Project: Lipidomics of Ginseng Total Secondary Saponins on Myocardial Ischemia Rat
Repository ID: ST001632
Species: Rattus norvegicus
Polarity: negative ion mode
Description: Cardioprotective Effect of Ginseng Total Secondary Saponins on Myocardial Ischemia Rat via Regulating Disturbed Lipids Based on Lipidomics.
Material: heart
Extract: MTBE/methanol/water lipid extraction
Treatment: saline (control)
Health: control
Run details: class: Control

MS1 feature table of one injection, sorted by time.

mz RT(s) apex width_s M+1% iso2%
846.528 726 4.6e3 5 - -
813.489 727 6.6e3 4 - -
812.523 727 5.8e3 4 45 -
867.517 727 4.4e3 13 54 -
712.492 728 8.0e3 6 26 -
849.931 728 1.2e3 11 - -
879.515 729 9.4e3 4 - -
425.787 729 5.8e3 5 - -
850.440 729 4.8e3 5 55 -
851.654 729 2.8e3 12 - -
850.147 729 1.9e3 11 - -
851.733 729 1.5e3 14 - -
851.807 729 1.2e3 4 - -
850.584 730 1.0e4 6 - -
687.544 730 8.4e3 6 - -
796.512 730 6.7e3 4 - -
850.500 730 6.6e3 5 54 -
867.549 730 6.4e3 6 - -
791.542 730 6.0e3 6 - -
851.479 730 4.0e3 5 35 -
851.636 730 3.7e3 5 - -
850.387 730 3.7e3 13 68 -
850.311 730 2.4e3 10 96 -
831.528 730 2.2e3 5 - -
851.375 730 2.2e3 12 98 -
851.161 730 1.6e3 9 - -
851.218 730 1.3e3 4 167 -
838.559 731 8.4e3 9 52 -
748.533 731 4.0e3 4 - -
850.291 731 2.3e3 9 142 -
865.579 731 2.1e3 9 - -
822.528 732 5.0e3 7 - -
902.514 732 3.9e3 5 - -
791.489 732 2.3e3 7 - -
751.531 733 1.1e4 5 - -
814.560 733 7.3e3 4 - -
944.563 733 7.0e3 4 - -
772.509 733 5.1e3 5 - -
438.287 733 5.0e3 4 - -
856.510 733 3.1e3 8 - -
902.590 734 6.5e3 8 - -
762.434 734 2.3e3 9 - -
762.409 734 1.5e3 9 - -
886.591 735 5.0e3 4 - -
920.564 735 4.0e3 5 - -
885.777 735 3.3e3 4 - -
885.889 735 2.5e3 4 - -
426.286 736 3.7e3 4 - -
826.225 737 3.0e3 5 132 -
827.589 737 2.6e3 4 - -
747.040 738 2.8e3 6 - -
826.243 738 1.7e3 7 - -
747.735 740 7.0e3 9 39 -
747.264 740 6.4e3 7 106 -
747.251 740 6.2e3 7 88 -
747.796 740 5.9e3 6 50 -
748.638 740 5.8e3 8 - -
747.210 740 5.7e3 7 111 -
747.238 740 5.6e3 8 103 -
747.271 740 5.6e3 7 80 -
747.278 740 5.4e3 10 137 -
747.224 740 5.3e3 5 122 -
747.877 740 5.1e3 10 83 -
749.500 740 5.1e3 6 - -
747.809 740 5.0e3 9 50 -
747.816 740 4.9e3 10 73 -
747.842 740 4.8e3 9 64 -
747.190 740 4.8e3 7 39 -
747.244 740 4.7e3 8 145 -
747.830 740 4.7e3 11 76 -
747.197 740 4.5e3 9 - -
747.858 740 4.5e3 8 129 -
748.703 740 4.5e3 7 - -
747.822 740 4.4e3 4 81 -
747.257 740 4.4e3 11 130 -
747.943 740 4.3e3 7 74 -
747.110 740 4.3e3 8 62 -
747.156 740 4.2e3 10 - -
747.183 740 3.9e3 10 48 -
747.892 740 3.9e3 8 - -
747.850 740 3.8e3 10 68 -
747.906 740 3.8e3 11 75 -
748.083 740 3.8e3 6 153 -
747.131 740 3.7e3 7 - -
746.985 740 3.7e3 7 192 -
747.871 740 3.6e3 8 120 -
747.170 740 3.5e3 7 - -
748.824 740 3.4e3 9 - -
747.151 740 3.3e3 11 - -
747.934 740 3.3e3 12 96 -
746.728 740 3.2e3 7 118 -
747.953 740 3.2e3 10 - -
747.137 740 3.1e3 12 - -
748.104 740 2.9e3 10 - -
747.884 740 2.7e3 7 - -
748.094 740 2.7e3 5 215 -
746.778 740 2.5e3 8 127 -
746.944 740 2.4e3 11 - -
748.842 740 2.3e3 7 - -
747.791 741 4.7e3 11 71 -
747.913 741 4.1e3 7 69 -
747.837 741 4.0e3 7 76 -
747.803 741 4.0e3 12 84 -
426.287 742 9.7e3 7 - -
801.508 742 9.6e3 9 - -
864.575 742 6.6e3 4 - -
747.230 742 4.0e3 9 70 -
747.865 742 3.9e3 9 126 -
743.542 742 3.8e3 5 - -
748.429 743 5.7e3 9 - -
828.518 743 4.8e3 12 - -
748.394 743 4.1e3 10 - -
748.631 743 4.0e3 7 - -
748.410 743 3.9e3 9 71 -
748.665 743 3.7e3 8 - -
828.602 743 3.7e3 13 - -
747.056 743 3.6e3 8 - -
747.203 743 3.1e3 11 - -
747.976 743 2.8e3 10 80 -
828.476 743 2.6e3 8 - -
748.810 743 2.5e3 7 - -
746.881 743 2.5e3 7 153 -
746.912 743 2.4e3 7 - -
746.854 743 2.0e3 5 - -
746.810 743 1.9e3 4 - -
761.580 744 9.5e3 7 - -
768.553 744 6.8e3 6 - -
773.513 744 5.9e3 10 - -
797.533 744 4.7e3 7 - -
748.012 744 2.5e3 9 - -
806.494 745 1.1e4 5 - -
414.293 745 5.6e3 6 - -
748.204 745 2.5e3 10 - -
749.537 748 6.6e3 4 - -
420.287 748 5.5e3 5 - -
740.566 749 2.1e3 5 - -
714.475 750 3.6e3 6 - -
868.562 751 7.2e3 5 - -
866.591 751 7.0e3 9 74 -
761.533 751 5.2e3 7 - -
879.486 751 4.5e3 8 - -
895.581 751 4.5e3 4 - -
879.654 751 3.5e3 5 - -
923.504 751 3.5e3 15 - -
879.456 751 3.1e3 4 - -
715.467 751 1.7e3 4 - -
774.547 752 9.6e3 5 49 -
904.605 752 7.9e3 4 - -
884.562 752 4.6e3 4 - -
834.527 752 2.9e3 6 - -
879.481 752 2.3e3 6 - -
817.509 752 1.6e3 5 - -
788.580 753 1.1e4 5 - -
713.473 753 7.3e3 8 - -
865.501 753 2.3e3 5 - -
800.543 754 1.0e4 7 38 -
842.592 754 9.2e3 4 40 -
850.560 754 6.2e3 12 - -
862.520 754 4.5e3 5 - -
862.559 754 4.0e3 4 - -
913.581 754 3.9e3 8 - -
750.543 755 8.8e3 8 - -
863.564 755 5.3e3 13 - -
855.545 755 2.5e3 5 - -
804.707 755 2.3e3 4 - -
853.532 755 2.0e3 4 - -
791.575 756 4.6e3 5 - -
791.601 756 3.5e3 5 - -
402.292 757 8.3e3 4 - -
744.554 757 8.0e3 7 - -
805.538 757 7.1e3 5 - -
855.629 759 9.1e3 6 - -
854.812 759 7.0e3 4 - -
854.857 759 5.3e3 6 56 -
854.822 759 4.8e3 6 71 -
854.328 759 4.6e3 5 130 -
854.268 759 4.0e3 6 156 -
854.885 759 4.0e3 7 134 -
854.303 759 3.9e3 9 162 -
854.252 759 3.6e3 4 - -
855.192 759 3.6e3 7 184 -
854.294 759 3.6e3 5 - -
854.918 759 3.5e3 4 151 -
855.024 759 3.4e3 4 87 -
854.200 759 3.1e3 4 - -
855.317 759 3.0e3 7 191 -
854.051 759 2.8e3 4 191 -
854.239 759 2.6e3 6 - -
844.561 760 8.2e3 6 - -
816.553 760 7.0e3 5 - -
854.830 760 6.4e3 5 54 -
854.284 760 4.9e3 4 124 -
854.338 760 4.6e3 5 104 -
854.937 760 4.6e3 6 100 -
854.868 760 4.5e3 5 66 -
855.467 760 4.5e3 6 - -
790.473 760 4.3e3 7 - -
854.911 760 4.2e3 5 83 -
854.025 760 4.2e3 4 129 -
854.972 760 3.7e3 5 142 -
854.999 760 3.6e3 7 93 -
854.165 760 3.3e3 4 74 -
854.225 760 3.2e3 7 - -
855.157 760 3.1e3 7 156 -
854.954 760 3.1e3 4 106 -
857.197 760 2.8e3 7 - -
854.192 760 2.5e3 6 - -
853.981 760 2.3e3 5 171 -
790.668 760 2.2e3 7 - -
791.621 760 2.0e3 8 - -
728.523 762 9.6e3 11 - -
790.517 763 9.4e3 6 - -
820.561 763 6.3e3 5 82 -
830.819 763 3.9e3 5 - -
830.258 763 3.9e3 4 144 -
830.971 763 3.3e3 4 - -
830.148 763 2.9e3 4 - -
829.980 763 2.8e3 4 107 -
830.834 764 4.9e3 4 - -
792.576 767 9.1e3 6 57 -
717.548 767 3.3e3 13 - -
789.611 768 1.0e4 4 41 -
765.581 768 4.4e3 7 - -
766.266 768 4.1e3 8 95 -
766.799 768 3.5e3 5 - -
766.824 768 3.5e3 10 - -
717.567 768 2.9e3 8 - -
766.907 768 2.8e3 4 - -
766.184 768 2.5e3 7 - -
717.608 768 2.2e3 7 - -
766.897 768 2.1e3 4 - -
766.768 769 4.4e3 4 - -
858.588 769 3.8e3 5 - -
766.238 769 3.5e3 4 - -
766.226 769 3.5e3 8 140 -
766.850 769 3.2e3 7 - -
716.758 769 2.9e3 9 - -
766.134 769 2.8e3 5 - -
767.389 769 2.6e3 8 - -
767.194 769 2.5e3 5 - -
716.825 769 1.7e3 5 - -
764.580 771 1.1e4 8 - -
764.522 771 2.8e3 10 - -
716.775 771 2.6e3 10 - -
716.223 771 2.5e3 7 93 -
716.285 771 2.5e3 8 202 -
716.743 771 2.3e3 4 - -
776.560 772 8.4e3 5 - -
742.745 772 3.3e3 5 - -
793.538 772 3.1e3 7 - -
741.495 773 7.2e3 7 - -
742.290 773 2.9e3 6 201 -
800.483 774 7.3e3 4 - -
861.544 774 4.5e3 6 - -
826.499 775 4.7e3 4 - -
832.262 777 3.4e3 6 120 -
832.293 777 3.2e3 7 121 -
862.556 778 1.0e4 10 66 -
908.637 778 8.8e3 5 - -
702.543 778 7.4e3 5 - -
832.886 778 3.8e3 8 - -
832.835 778 3.6e3 4 - -
832.818 778 3.0e3 4 - -
833.776 778 2.8e3 8 - -
832.342 778 2.8e3 5 95 -
917.571 779 1.0e4 4 - -
849.595 779 1.0e4 9 - -
822.576 779 9.0e3 7 - -
743.606 779 7.5e3 9 - -
968.581 779 6.6e3 7 - -
833.638 779 5.3e3 8 - -
832.827 779 4.0e3 6 - -
832.963 779 3.0e3 7 - -
832.276 779 3.0e3 10 143 -
833.724 779 2.7e3 7 - -
833.758 779 2.6e3 5 - -
832.182 779 2.5e3 5 - -
832.085 779 2.3e3 5 204 -
916.568 780 1.1e4 6 - -
793.597 780 5.0e3 9 - -
923.646 781 1.1e4 5 - -
926.609 781 7.9e3 6 - -
856.592 781 6.3e3 13 - -
806.568 781 6.2e3 7 70 -
427.829 781 5.3e3 4 - -
429.311 781 3.9e3 5 - -
816.574 782 1.0e4 7 55 -
600.512 782 9.4e3 4 - -
627.530 782 7.5e3 6 - -
885.642 783 6.1e3 7 - -
843.593 783 5.7e3 4 - -
1185.596 783 3.2e3 17 - -
923.504 784 4.6e3 21 - -
896.636 784 3.3e3 9 - -
820.605 785 1.1e4 6 54 -
590.551 785 9.3e3 8 - -
880.528 785 9.2e3 4 - -
802.558 785 8.5e3 8 46 -
828.514 785 7.4e3 6 - -
1185.635 785 6.5e3 18 59 -
626.527 785 6.3e3 4 - -
884.637 786 1.2e4 9 - -
805.644 786 9.2e3 5 - -
859.653 786 7.2e3 5 - -
842.589 786 6.6e3 8 - -
653.546 786 5.6e3 6 - -
762.506 786 3.3e3 7 - -
838.556 787 9.5e3 5 50 -
914.609 788 6.4e3 6 - -
849.669 788 5.1e3 5 - -
875.684 788 4.5e3 6 - -
408.821 789 1.0e4 5 - -
662.572 789 9.0e3 10 63 -
872.637 789 6.0e3 7 - -
612.556 790 1.0e4 5 - -
688.587 790 1.0e4 4 64 -
613.560 790 6.8e3 4 - -
843.629 790 3.6e3 5 - -
828.575 790 3.5e3 9 - -
829.558 790 3.2e3 16 - -
848.576 790 2.2e3 6 - -
869.674 791 8.1e3 5 - -
822.600 792 1.1e4 8 - -
421.829 792 9.8e3 5 39 -
853.498 792 3.3e3 8 - -
716.563 792 2.1e3 14 - -
808.584 793 7.7e3 12 - -
858.525 793 4.6e3 13 - -
592.867 793 4.4e3 16 - -
604.566 794 8.9e3 5 - -
885.548 794 6.1e3 19 - -
922.578 794 5.7e3 8 - -
792.541 794 4.4e3 9 - -
656.509 794 2.7e3 7 - -
852.496 795 5.6e3 9 - -
738.507 795 4.3e3 12 - -
682.505 795 3.8e3 7 - -
873.669 796 1.1e4 7 63 46
634.577 796 1.0e4 5 - -
629.491 796 9.7e3 7 - -
928.625 796 9.4e3 5 - -
1084.714 796 8.2e3 7 - -
902.609 796 7.1e3 5 - -
640.543 796 5.8e3 7 62 -
714.507 796 4.4e3 11 - -
650.556 796 2.8e3 4 - -
730.574 797 9.3e3 4 - -
910.652 797 5.2e3 4 - -
898.578 797 4.3e3 29 - -
857.593 797 3.3e3 8 59 -
639.492 797 1.9e3 7 - -
847.644 798 8.9e3 11 - -
1189.759 799 8.5e3 28 - -
889.618 799 6.8e3 8 - -
874.663 799 6.1e3 8 83 -
449.823 799 6.0e3 4 - -
428.843 799 4.5e3 6 - -
708.546 800 1.1e4 5 - -
941.635 800 1.0e4 8 73 -
415.834 800 1.0e4 6 - -
983.608 800 6.6e3 5 - -
870.668 800 6.4e3 4 - -
691.550 800 4.3e3 5 - -
870.622 801 5.7e3 9 70 -
1035.623 801 5.3e3 3 - -
916.639 801 3.8e3 7 - -
857.544 801 2.3e3 6 - -
857.814 801 2.0e3 4 - -
746.570 802 9.5e3 6 - -
883.690 802 8.7e3 6 - -
664.569 802 3.7e3 6 - -
706.560 803 1.1e4 5 56 -
994.653 803 9.1e3 9 - -
860.615 803 3.3e3 3 - -
691.576 803 2.3e3 4 - -
856.598 803 1.9e3 16 - -
942.662 803 1.6e3 12 - -
861.670 804 1.1e4 7 51 -
828.657 804 7.6e3 5 - -
854.672 804 4.0e3 5 - -
665.563 804 2.5e3 6 - -
680.574 805 1.1e4 8 - -
729.614 805 1.0e4 6 43 -
743.606 805 5.3e3 5 - -
958.720 805 4.6e3 5 61 -
866.587 805 4.0e3 7 - -
840.572 805 2.4e3 7 - -
1072.712 806 9.5e3 5 69 -
824.617 806 9.3e3 5 63 -
769.622 806 6.4e3 7 - -
1036.751 806 5.0e3 8 77 -
648.593 806 4.9e3 6 - -
1030.742 806 2.8e3 4 - -
833.678 807 4.7e3 4 68 -
951.750 808 6.0e3 9 63 -
860.697 808 2.8e3 5 - -
925.734 808 1.7e3 4 - -
785.653 809 6.4e3 6 49 -
877.701 809 6.2e3 4 - -
640.588 809 4.5e3 4 - -
